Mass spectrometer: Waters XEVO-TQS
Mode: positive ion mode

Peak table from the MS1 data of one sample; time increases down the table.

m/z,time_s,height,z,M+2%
348.053,474,1.2e7,-,-
430.473,474,7.4e6,-,-
376.094,474,6.8e6,-,-
328.140,474,6.1e6,-,-
97.226,474,5.5e6,-,-
460.970,476,7.2e6,-,-
348.620,476,6.9e6,-,-
327.762,476,6.0e6,-,-
430.599,476,6.0e6,-,-
327.825,476,5.3e6,-,-
328.077,478,6.4e6,-,-
327.951,478,5.9e6,-,-
376.535,478,5.5e6,-,-
488.630,480,1.1e7,-,-
488.693,480,1.0e7,-,-
347.422,482,7.3e6,-,-
327.888,484,5.3e6,-,-
240.734,486,8.8e6,-,-
279.302,486,6.1e6,-,-
328.203,486,5.9e6,-,-
500.098,486,5.0e6,-,-
114.244,488,7.5e6,-,-
335.261,490,1.1e7,-,-
240.797,490,7.7e6,-,-
347.611,490,6.4e6,-,-
461.348,490,5.5e6,-,-
90.545,490,5.0e6,-,-
268.652,492,8.1e6,-,-
240.860,492,7.1e6,-,-
327.636,492,6.7e6,-,-
113.803,492,6.2e6,-,-
279.365,492,4.7e6,-,-
402.055,494,1.2e7,-,-
142.102,494,6.1e6,-,-
328.329,496,6.4e6,-,-
347.864,500,9.6e6,-,-
373.699,500,5.5e6,-,-
331.417,500,5.0e6,-,-
499.027,504,6.3e6,-,-
401.677,504,4.8e6,-,-
350.762,506,6.3e6,-,-
499.090,506,5.4e6,-,-
408.482,506,5.4e6,-,-
279.302,508,7.2e6,-,-
212.059,508,6.1e6,-,-
114.181,510,6.9e6,-,-
327.888,510,5.5e6,-,-
351.140,512,8.1e6,-,-
113.803,514,6.4e6,-,-
363.554,514,6.3e6,-,-
114.307,514,6.1e6,-,-
114.118,518,7.6e6,-,-
278.609,518,6.1e6,-,-
402.748,518,5.4e6,-,-
461.285,522,6.2e6,-,-
327.825,522,5.4e6,-,-
212.059,524,5.6e6,-,-
141.661,524,5.0e6,-,-
318.246,526,5.5e6,-,-
500.098,528,5.3e6,-,-
488.819,528,5.0e6,-,-
429.969,530,6.1e6,-,-
498.901,530,5.5e6,-,-
376.031,532,6.3e6,-,-
498.775,532,5.7e6,-,-
376.346,532,5.5e6,-,-
211.870,532,5.4e6,-,-
328.329,534,5.5e6,-,-
430.536,534,5.4e6,-,-
212.122,536,6.5e6,-,-
408.482,536,5.8e6,-,-
327.384,538,1.3e7,-,-
141.976,538,7.1e6,-,-
409.490,538,6.8e6,-,-
141.724,538,6.3e6,-,-
141.598,538,6.1e6,-,-
328.266,540,5.7e6,-,-
376.409,540,5.3e6,-,-
346.855,546,6.8e6,-,-
328.140,546,5.9e6,-,-
376.472,546,5.9e6,-,-
364.877,546,5.5e6,-,-
142.102,548,6.5e6,-,-
328.014,550,6.2e6,-,-
114.307,553,4.9e6,-,-
350.699,555,7.2e6,-,-
141.661,555,6.4e6,-,-
347.611,555,5.7e6,-,-
499.153,555,5.0e6,-,-
351.203,557,7.3e6,-,-
251.952,559,1.2e7,-,-
252.078,559,9.6e6,-,-
365.066,559,5.2e6,-,-
328.329,559,5.2e6,-,-
376.283,559,5.0e6,-,-
318.372,559,4.7e6,-,-
212.248,563,6.1e6,-,-
461.222,563,5.8e6,-,-
347.422,563,5.2e6,-,-
317.994,563,4.5e6,-,-
114.055,565,7.3e6,-,-
113.740,565,6.3e6,-,-
498.964,567,5.5e6,-,-
430.599,567,4.5e6,-,-
141.787,569,7.0e6,-,-
142.165,569,6.9e6,-,-
346.918,569,6.0e6,-,-
327.762,569,5.8e6,-,-
318.183,569,5.1e6,-,-
325.682,573,6.8e6,-,-
376.220,573,6.3e6,-,-
374.581,573,6.2e6,-,-
328.266,573,5.8e6,-,-
376.409,573,5.4e6,-,-
212.311,575,6.2e6,-,-
374.644,577,5.5e6,-,-
347.422,577,4.9e6,-,-
498.649,577,4.7e6,-,-
351.014,579,7.0e6,-,-
114.307,579,6.3e6,-,-
212.375,579,5.5e6,-,-
498.838,579,5.0e6,-,-
113.677,583,5.9e6,-,-
240.860,583,5.3e6,-,-
364.877,585,6.0e6,-,-
429.780,585,5.3e6,-,-
461.285,587,6.4e6,-,-
500.098,589,5.9e6,-,-
364.562,591,5.3e6,-,-
364.688,593,5.5e6,-,-
183.258,593,5.2e6,-,-
429.969,593,5.2e6,-,-
350.951,595,7.7e6,-,-
364.940,595,5.6e6,-,-
409.553,597,6.2e6,-,-
351.329,597,5.2e6,-,-
499.027,599,4.9e6,-,-
498.901,601,6.3e6,-,-
350.888,605,7.7e6,-,-
212.248,605,5.6e6,-,-
376.157,605,4.6e6,-,-
268.715,607,5.3e6,-,-
278.546,607,5.1e6,-,-
346.792,607,5.1e6,-,-
328.140,609,6.3e6,-,-
498.838,609,5.3e6,-,-
212.059,613,5.0e6,-,-
498.901,615,5.6e6,-,-
499.090,615,4.5e6,-,-
350.573,617,6.0e6,-,-
429.843,617,5.4e6,-,-
499.216,617,5.3e6,-,-
365.003,617,5.1e6,-,-
212.311,617,5.0e6,-,-
373.762,619,5.8e6,-,-
430.536,619,5.5e6,-,-
241.490,619,4.3e6,-,-
499.153,623,5.9e6,-,-
498.649,623,5.7e6,-,-
318.057,623,4.6e6,-,-
212.375,625,5.1e6,-,-
241.427,627,5.1e6,-,-
499.027,629,5.7e6,-,-
114.307,631,5.1e6,-,-
374.644,631,5.0e6,-,-
461.285,633,5.1e6,-,-
376.346,633,5.0e6,-,-
160.191,637,7.8e6,-,-
160.254,637,6.8e6,-,-
159.876,637,6.6e6,-,-
160.002,637,5.9e6,-,-
364.688,637,5.1e6,-,-
461.348,637,4.9e6,-,-
212.311,641,5.8e6,-,-
328.014,641,4.8e6,-,-
212.185,641,4.5e6,-,-
328.077,645,6.4e6,-,-
366.453,645,4.6e6,-,-
346.855,647,5.7e6,-,-
318.246,647,4.5e6,-,-
240.860,647,4.1e6,-,-
499.279,647,4.0e6,-,-
141.598,649,6.0e6,-,-
430.221,649,5.4e6,-,-
350.636,653,7.4e6,-,-
488.756,655,4.7e6,-,-
97.037,655,4.6e6,-,-
499.090,655,4.3e6,-,-
126.030,657,4.0e6,-,-
268.652,659,4.8e6,-,-
347.233,659,4.7e6,-,-
96.974,661,4.2e6,-,-
212.122,661,4.1e6,-,-
232.983,661,4.0e6,-,-
364.625,663,5.4e6,-,-
346.792,663,5.2e6,-,-
365.192,663,5.2e6,-,-
142.228,663,4.9e6,-,-
141.787,665,7.0e6,-,-
351.266,667,7.6e6,-,-
